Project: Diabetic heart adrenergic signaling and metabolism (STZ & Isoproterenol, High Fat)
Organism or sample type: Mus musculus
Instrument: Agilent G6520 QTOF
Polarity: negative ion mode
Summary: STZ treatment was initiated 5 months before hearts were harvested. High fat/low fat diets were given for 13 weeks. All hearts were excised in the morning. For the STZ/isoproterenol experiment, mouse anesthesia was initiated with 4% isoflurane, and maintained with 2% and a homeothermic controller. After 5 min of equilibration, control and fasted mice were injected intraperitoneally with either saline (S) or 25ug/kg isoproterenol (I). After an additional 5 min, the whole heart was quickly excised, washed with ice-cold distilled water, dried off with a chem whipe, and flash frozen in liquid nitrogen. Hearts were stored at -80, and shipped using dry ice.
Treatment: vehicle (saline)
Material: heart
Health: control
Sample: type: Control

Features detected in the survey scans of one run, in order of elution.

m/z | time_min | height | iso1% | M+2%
672.513 | 33.96 | 1.2e3 | - | -
873.549 | 33.96 | 7.8e2 | - | -
247.029 | 33.97 | 1.4e3 | - | -
699.490 | 33.97 | 9.7e2 | - | -
820.570 | 33.97 | 8.5e2 | - | -
817.555 | 33.99 | 1.1e3 | 75 | -
886.520 | 33.99 | 8.5e2 | - | -
669.549 | 33.99 | 8.5e2 | - | -
874.499 | 34.01 | 1.2e3 | - | -
289.042 | 34.06 | 9.6e2 | - | -
818.559 | 34.07 | 1.0e3 | - | -
465.101 | 34.07 | 9.9e2 | - | -
327.214 | 34.07 | 9.8e2 | - | -
819.576 | 34.10 | 1.2e3 | - | -
701.470 | 34.12 | 8.6e2 | - | -
851.470 | 34.15 | 1.2e3 | - | -
820.576 | 34.27 | 1.0e3 | - | -
672.523 | 34.30 | 1.2e3 | - | -
600.211 | 34.34 | 9.1e2 | - | -
367.225 | 34.39 | 8.2e2 | - | -
672.512 | 34.45 | 1.4e3 | - | -
391.269 | 34.47 | 9.3e2 | - | -
247.033 | 34.50 | 1.2e3 | - | -
763.484 | 34.50 | 7.9e2 | - | -
818.578 | 34.54 | 1.0e3 | - | -
271.085 | 34.57 | 8.3e2 | - | -
280.969 | 34.57 | 7.9e2 | - | -
232.987 | 34.64 | 9.4e2 | - | -
794.541 | 34.70 | 1.4e3 | 55 | -
673.513 | 34.70 | 8.0e2 | - | -
271.087 | 34.75 | 8.7e2 | - | -
120.031 | 34.78 | 8.4e2 | - | -
